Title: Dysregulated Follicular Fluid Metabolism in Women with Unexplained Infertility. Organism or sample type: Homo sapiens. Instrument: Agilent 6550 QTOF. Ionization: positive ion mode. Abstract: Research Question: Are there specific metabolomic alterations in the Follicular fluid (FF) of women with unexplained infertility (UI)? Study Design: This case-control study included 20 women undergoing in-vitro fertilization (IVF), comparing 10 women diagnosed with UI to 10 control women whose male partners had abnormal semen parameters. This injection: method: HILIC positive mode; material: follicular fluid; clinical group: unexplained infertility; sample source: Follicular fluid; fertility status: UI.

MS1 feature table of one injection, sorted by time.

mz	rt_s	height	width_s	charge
509.3104	284	4.9e3	25	-
554.3298	284	4.6e3	24	-
609.3718	284	4.1e3	59	-
484.2963	284	4.1e3	24	-
319.1297	284	3.7e3	25	-
379.1973	284	3.6e3	47	-
339.2041	284	3.5e3	31	-
367.2340	284	3.4e3	65	-
446.2396	284	3.3e3	50	-
407.1924	284	3.3e3	53	-
580.3494	284	3.0e3	38	-
209.1741	284	2.9e3	100	-
299.2154	284	2.8e3	24	-
392.1992	284	2.8e3	15	-
402.1627	284	2.7e3	50	-
225.1310	284	2.6e3	47	-
533.2702	284	2.6e3	16	-
539.3362	284	2.6e3	15	-
625.3965	284	2.5e3	43	-
419.1908	284	2.5e3	39	-
637.3994	284	2.4e3	27	-
440.2833	284	2.4e3	33	-
406.2151	284	2.3e3	64	-
139.0486	288	7.9e3	32	-
281.1031	288	7.7e3	21	-
184.0716	288	7.6e3	21	-
480.3388	288	7.3e3	21	-
311.2119	288	7.1e3	65	-
590.3245	288	6.6e3	48	-
517.2737	288	6.0e3	24	-
453.1636	288	5.8e3	65	-
351.2037	288	5.7e3	74	-
611.3869	288	5.5e3	74	1
182.0557	288	5.2e3	15	-
645.3698	288	4.7e3	48	-
422.2392	288	4.6e3	74	-
531.2894	288	4.3e3	27	-
268.1720	288	3.8e3	57	-
323.2091	288	3.8e3	37	-
554.3613	288	3.5e3	24	-
